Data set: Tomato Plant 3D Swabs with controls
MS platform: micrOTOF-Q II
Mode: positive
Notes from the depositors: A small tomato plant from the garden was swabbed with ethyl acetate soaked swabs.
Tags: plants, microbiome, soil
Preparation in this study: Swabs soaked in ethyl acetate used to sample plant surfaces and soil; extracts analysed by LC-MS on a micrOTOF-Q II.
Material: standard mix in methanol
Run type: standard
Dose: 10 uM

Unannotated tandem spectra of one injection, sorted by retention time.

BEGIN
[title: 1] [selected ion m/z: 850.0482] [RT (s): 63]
idx  mass  Relative
1  807.997  100.00
2  675.988  33.03
3  808.995  10.80
4  583.975  7.71
5  655.968  7.25
6  175.991  7.10
7  543.956  6.95
8  676.995  5.87
9  409.949  5.55
10  563.964  5.55
11  319.921  4.63
12  351.012  4.63
13  431.957  4.63
14  635.982  4.32
15  695.990  4.01
END

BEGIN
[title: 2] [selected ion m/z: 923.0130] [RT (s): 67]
idx  mass  Relative
1  789.988  100.00
2  923.010  86.59
3  677.975  73.45
4  321.929  30.02
5  565.958  29.53
6  545.952  17.34
7  453.947  14.67
8  431.941  12.69
9  657.971  11.96
10  319.933  11.86
11  791.000  11.49
12  655.968  10.86
13  675.979  9.99
14  341.937  9.46
15  433.941  9.39
16  678.972  9.09
17  807.999  8.42
18  543.957  7.28
19  250.912  6.98
20  451.954  6.45
21  566.948  6.32
22  339.938  6.25
END

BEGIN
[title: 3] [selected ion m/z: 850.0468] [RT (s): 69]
idx  mass  Relative
1  807.999  100.00
2  808.998  20.84
3  675.973  16.86
4  543.964  13.20
5  583.974  9.84
6  655.969  5.34
7  227.930  4.71
8  451.954  4.29
9  319.932  3.98
10  409.949  3.67
11  339.932  3.56
12  299.924  3.04
13  471.968  2.93
14  564.995  2.83
15  383.941  2.72
16  563.966  2.72
END

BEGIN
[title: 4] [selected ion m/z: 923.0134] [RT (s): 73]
idx  mass  Relative
1  789.984  100.00
2  923.008  99.32
3  677.973  71.39
4  565.956  36.47
5  321.929  27.17
6  453.948  19.78
7  790.987  16.81
8  433.938  15.50
9  543.956  11.71
10  545.955  11.11
11  657.966  10.96
12  250.910  10.17
13  451.949  9.57
14  341.937  9.38
15  454.929  8.63
16  319.935  8.37
17  563.962  8.00
18  566.952  7.65
19  678.969  7.54
20  431.944  7.13
21  769.979  6.83
22  655.978  6.34
END

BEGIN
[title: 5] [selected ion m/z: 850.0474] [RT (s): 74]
idx  mass  Relative
1  807.995  100.00
2  809.004  19.37
3  675.977  18.41
4  563.957  12.08
5  655.969  11.54
6  449.764  7.01
7  429.952  6.73
8  810.040  6.32
9  411.931  6.18
10  695.968  5.91
11  510.220  5.49
12  526.810  5.49
13  328.969  4.67
14  562.985  4.39
15  523.954  4.26
16  635.949  4.26
17  583.967  3.85
18  693.991  3.85
19  452.954  3.71
20  248.934  3.57
END

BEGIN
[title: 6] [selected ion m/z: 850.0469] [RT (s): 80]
idx  mass  Relative
1  807.999  100.00
2  808.998  30.71
3  675.976  25.68
4  451.956  12.13
5  563.982  10.58
6  256.969  8.39
7  655.978  8.13
8  810.004  7.23
9  677.990  6.58
10  583.967  6.45
11  245.934  5.81
12  233.955  4.90
13  319.962  4.77
14  431.960  4.26
15  471.964  4.00
16  636.013  3.74
17  320.916  3.49
18  411.940  3.49
19  693.982  3.49
20  676.966  3.23
END

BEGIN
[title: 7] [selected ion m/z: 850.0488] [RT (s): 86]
idx  mass  Relative
1  807.996  100.00
2  809.004  22.60
3  675.987  19.86
4  563.966  16.26
5  431.944  11.51
6  583.969  9.50
7  655.971  7.92
8  476.205  6.76
9  236.963  4.75
10  452.935  4.46
11  693.977  4.46
12  299.936  3.74
13  317.944  3.74
END

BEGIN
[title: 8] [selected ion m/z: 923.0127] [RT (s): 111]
idx  mass  Relative
1  923.007  100.00
2  789.986  78.41
3  677.973  67.99
4  565.957  32.89
5  321.930  28.48
6  453.949  16.11
7  433.941  15.10
8  790.989  14.29
9  545.958  13.44
10  563.960  10.29
11  543.960  9.84
12  657.968  9.78
13  454.931  8.92
14  341.933  8.61
15  678.972  8.45
16  655.965  7.18
17  319.933  6.90
18  250.912  6.84
19  451.949  6.39
20  769.983  6.39
21  675.975  6.26
22  339.935  6.19
END

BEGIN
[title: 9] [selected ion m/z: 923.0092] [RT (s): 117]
idx  mass  Relative
1  789.988  100.00
2  923.010  94.25
3  677.976  79.77
4  565.958  32.51
5  321.930  28.20
6  453.947  23.69
7  545.950  16.79
8  433.939  16.08
9  790.986  14.63
10  678.969  13.65
11  341.932  12.90
12  319.934  11.38
13  543.959  11.10
14  657.968  10.35
15  563.970  10.00
16  342.922  8.16
17  247.931  7.92
18  451.953  7.92
19  523.950  7.92
20  250.914  7.77
21  431.956  7.06
22  566.953  6.98
END

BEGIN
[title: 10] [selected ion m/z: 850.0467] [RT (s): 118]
idx  mass  Relative
1  807.997  100.00
2  809.003  23.89
3  675.971  11.44
4  563.965  8.89
5  583.975  6.99
6  543.953  5.84
7  319.932  4.96
8  693.984  4.70
9  676.984  4.45
10  451.950  4.32
11  340.935  4.19
12  359.940  4.19
13  471.964  3.81
14  339.949  3.43
END

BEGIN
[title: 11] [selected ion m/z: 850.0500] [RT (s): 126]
idx  mass  Relative
1  808.001  100.00
2  675.981  30.18
3  809.001  28.05
4  543.963  13.72
5  655.982  9.80
6  431.953  9.50
7  320.912  8.75
8  581.768  7.84
9  649.825  7.24
10  440.003  6.34
11  471.962  6.34
12  451.944  5.73
13  503.676  5.73
14  598.507  5.73
15  676.986  5.58
16  563.988  4.83
17  565.975  4.68
18  339.938  4.07
END

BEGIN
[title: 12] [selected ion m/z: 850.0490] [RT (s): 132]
idx  mass  Relative
1  807.997  100.00
2  808.998  27.93
3  675.973  24.34
4  563.968  14.38
5  348.961  11.27
6  339.934  10.13
7  319.925  8.98
8  338.924  8.66
9  543.965  7.68
10  691.286  7.51
11  309.334  7.03
12  173.995  6.54
13  523.951  6.54
14  694.002  5.55
15  408.992  5.39
16  299.909  5.23
17  810.017  5.07
18  431.930  4.90
19  360.938  4.25
20  471.956  4.25
21  317.941  4.09
22  472.945  4.09
END

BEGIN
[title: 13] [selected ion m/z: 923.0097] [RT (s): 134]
idx  mass  Relative
1  923.008  100.00
2  789.985  89.24
3  677.974  64.44
4  565.960  35.44
5  321.927  19.08
6  319.933  15.50
7  678.974  15.38
8  453.949  14.71
9  790.991  14.30
10  545.957  13.63
11  433.941  12.62
12  339.937  8.81
13  675.978  8.33
14  657.972  8.25
15  341.930  7.84
16  563.957  7.84
17  655.965  7.62
18  451.952  7.51
19  342.920  7.47
20  543.954  6.98
21  566.950  6.79
22  454.937  6.31
END

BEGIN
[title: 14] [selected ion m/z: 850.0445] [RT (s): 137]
idx  mass  Relative
1  808.003  100.00
2  809.000  27.81
3  675.982  19.12
4  543.955  14.55
5  583.962  8.56
6  471.953  7.56
7  655.968  6.70
8  319.929  5.99
9  571.177  5.99
10  581.983  5.71
11  693.959  5.56
12  635.963  4.71
13  676.987  4.57
14  359.947  4.14
15  451.989  3.99
16  452.957  3.71
END

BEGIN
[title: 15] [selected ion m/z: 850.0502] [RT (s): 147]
idx  mass  Relative
1  808.003  100.00
2  808.996  28.00
3  675.980  15.31
4  299.922  6.88
5  542.271  6.76
6  543.959  6.76
7  431.953  6.41
8  583.971  6.29
9  274.931  6.05
10  695.985  6.05
11  339.945  5.81
12  554.032  5.69
13  720.243  5.46
14  563.964  5.34
15  790.334  5.22
16  485.082  4.98
17  810.015  3.92
18  635.952  3.68
19  471.960  3.56
20  245.947  2.97
END

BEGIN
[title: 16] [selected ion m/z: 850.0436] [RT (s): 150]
idx  mass  Relative
1  808.001  100.00
2  675.977  21.69
3  809.008  21.56
4  543.962  13.50
5  451.957  9.55
6  582.199  6.68
7  616.688  6.00
8  563.970  5.46
9  676.970  5.46
10  247.929  5.32
11  317.932  3.82
12  544.959  3.82
13  245.948  3.55
14  695.980  3.55
END

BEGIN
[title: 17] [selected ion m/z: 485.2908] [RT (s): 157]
idx  mass  Relative
1  412.276  100.00
2  337.254  68.02
3  413.279  43.31
4  470.282  30.37
5  430.292  22.67
6  227.181  22.27
7  452.269  20.64
8  338.246  19.84
9  319.243  17.81
10  413.006  17.00
11  435.376  16.20
12  442.347  16.20
13  374.686  15.78
14  390.067  15.78
15  391.744  15.78
16  173.105  15.38
17  409.142  15.38
18  434.264  14.58
19  239.186  11.74
20  416.268  11.33
21  320.254  10.12
END

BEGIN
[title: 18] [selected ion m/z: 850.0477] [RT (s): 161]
idx  mass  Relative
1  807.997  100.00
2  808.994  17.42
3  675.973  12.59
4  543.969  10.39
5  810.006  8.34
6  655.953  7.76
7  411.937  6.59
8  426.273  6.15
9  638.661  6.00
10  635.973  5.86
11  777.874  5.56
12  431.947  4.98
13  682.669  4.98
14  563.993  4.10
15  561.915  3.95
16  693.982  3.66
END

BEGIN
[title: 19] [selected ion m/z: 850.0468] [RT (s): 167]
idx  mass  Relative
1  808.000  100.00
2  675.977  17.22
3  359.941  13.50
4  808.993  11.72
5  543.970  11.19
6  431.940  10.13
7  451.946  9.95
8  411.944  8.00
9  556.675  7.81
10  513.754  7.28
11  319.934  7.10
12  443.742  7.10
13  465.047  6.75
14  676.981  6.40
15  563.986  4.44
16  583.989  4.44
END

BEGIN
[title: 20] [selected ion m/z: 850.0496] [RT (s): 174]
idx  mass  Relative
1  807.997  100.00
2  675.989  19.26
3  809.014  17.42
4  329.970  10.72
5  651.645  8.04
6  580.722  7.37
7  372.899  6.87
8  405.000  6.70
9  521.149  6.70
10  755.213  6.70
11  549.748  6.53
12  543.959  6.03
13  655.987  5.86
14  810.006  5.36
15  696.023  4.52
END

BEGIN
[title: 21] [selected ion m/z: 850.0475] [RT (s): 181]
idx  mass  Relative
1  437.193  100.00
2  808.003  82.28
3  675.967  25.05
4  808.996  22.83
5  438.182  20.28
6  655.973  18.57
7  693.985  6.98
8  339.934  6.81
9  239.951  6.65
10  431.943  5.45
11  635.968  5.45
12  359.948  4.60
END

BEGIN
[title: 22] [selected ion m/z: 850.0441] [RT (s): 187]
idx  mass  Relative
1  808.004  100.00
2  675.982  34.40
3  809.002  29.15
4  437.199  12.88
5  543.960  11.52
6  317.945  8.47
7  309.917  8.31
8  635.931  7.29
9  320.202  7.12
10  656.012  6.95
11  548.360  6.61
12  319.932  6.44
13  451.952  5.93
14  693.980  5.93
15  523.967  4.24
16  695.985  4.24
END

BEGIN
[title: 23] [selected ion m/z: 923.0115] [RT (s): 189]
idx  mass  Relative
1  923.011  100.00
2  789.990  80.68
3  677.977  46.66
4  565.961  37.83
5  453.947  18.81
6  341.934  17.89
7  545.954  15.96
8  790.997  15.50
9  321.928  14.78
10  433.937  12.34
11  655.968  11.67
12  319.935  10.91
13  657.970  10.60
14  431.943  10.19
15  678.970  9.89
16  454.936  9.79
17  543.959  9.38
18  250.914  9.13
19  675.981  8.87
20  563.965  8.72
21  451.954  7.24
22  566.953  7.04
END

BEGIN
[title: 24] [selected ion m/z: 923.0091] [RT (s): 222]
idx  mass  Relative
1  923.014  100.00
2  789.989  87.93
3  677.979  73.66
4  565.959  41.74
5  321.932  23.55
6  790.993  21.26
7  545.956  20.46
8  433.940  17.11
9  330.968  13.38
10  431.948  12.67
11  341.936  12.31
12  563.967  11.88
13  411.936  11.23
14  453.945  11.23
15  566.968  10.38
16  678.973  10.23
17  543.959  9.30
18  342.925  8.80
19  451.949  8.44
20  299.935  8.16
21  454.946  8.01
22  376.234  7.73
END

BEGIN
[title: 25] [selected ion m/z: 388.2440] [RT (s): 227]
idx  mass  Relative
1  388.245  100.00
2  276.120  19.79
3  328.230  13.68
4  385.284  6.73
5  216.093  6.03
6  212.136  4.95
7  277.125  4.95
8  167.107  4.64
9  386.301  3.79
10  176.108  3.25
11  386.170  3.09
12  149.095  3.01
13  148.123  2.86
14  194.118  2.55
15  134.096  2.32
END

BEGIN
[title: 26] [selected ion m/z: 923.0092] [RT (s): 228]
idx  mass  Relative
1  789.991  100.00
2  923.012  95.44
3  677.974  67.59
4  565.962  44.77
5  453.950  33.57
6  321.930  22.78
7  433.933  18.32
8  545.956  17.52
9  790.995  12.99
10  319.935  12.79
11  655.970  12.66
12  454.944  12.39
13  678.977  10.99
14  451.955  10.92
15  543.956  10.79
16  341.934  10.72
17  657.971  10.66
18  431.949  9.86
19  563.971  8.99
20  808.001  8.13
21  566.960  6.99
22  256.967  6.66
END

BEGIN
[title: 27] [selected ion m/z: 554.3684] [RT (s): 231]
idx  mass  Relative
1  554.370  100.00
2  528.275  4.37
3  551.622  4.29
4  167.062  3.04
5  552.407  3.04
6  361.915  2.96
7  409.142  2.96
8  525.539  2.96
9  205.132  2.34
10  552.854  2.34
11  551.377  2.11
END

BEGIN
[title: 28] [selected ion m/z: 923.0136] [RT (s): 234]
idx  mass  Relative
1  923.011  100.00
2  789.986  86.02
3  677.974  63.13
4  565.958  43.13
5  321.929  26.13
6  453.947  19.17
7  433.943  16.96
8  545.957  15.24
9  790.990  14.92
10  678.966  14.61
11  657.971  12.91
12  454.940  12.59
13  431.946  12.33
14  342.925  11.01
15  451.954  9.55
16  675.974  8.73
17  250.915  8.60
18  229.923  7.91
19  341.938  7.78
20  563.963  7.78
21  319.935  7.15
22  339.938  6.89
END

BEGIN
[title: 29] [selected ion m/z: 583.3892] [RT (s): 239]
idx  mass  Relative
1  583.388  100.00
2  301.347  1.86
3  390.249  1.54
4  519.292  1.18
5  521.339  1.18
6  580.324  1.18
END

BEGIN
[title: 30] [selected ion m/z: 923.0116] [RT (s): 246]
idx  mass  Relative
1  923.015  100.00
2  789.986  79.05
3  677.981  68.02
4  565.960  39.85
5  453.946  22.14
6  321.931  20.69
7  790.980  17.27
8  657.973  15.10
9  341.933  13.72
10  566.947  12.77
11  545.970  12.49
12  454.928  11.03
13  299.930  9.73
14  339.939  9.73
15  433.953  9.43
16  678.976  8.71
17  563.965  8.56
18  675.969  8.35
19  319.934  8.20
20  431.950  7.48
21  655.968  7.19
22  523.970  6.90
END
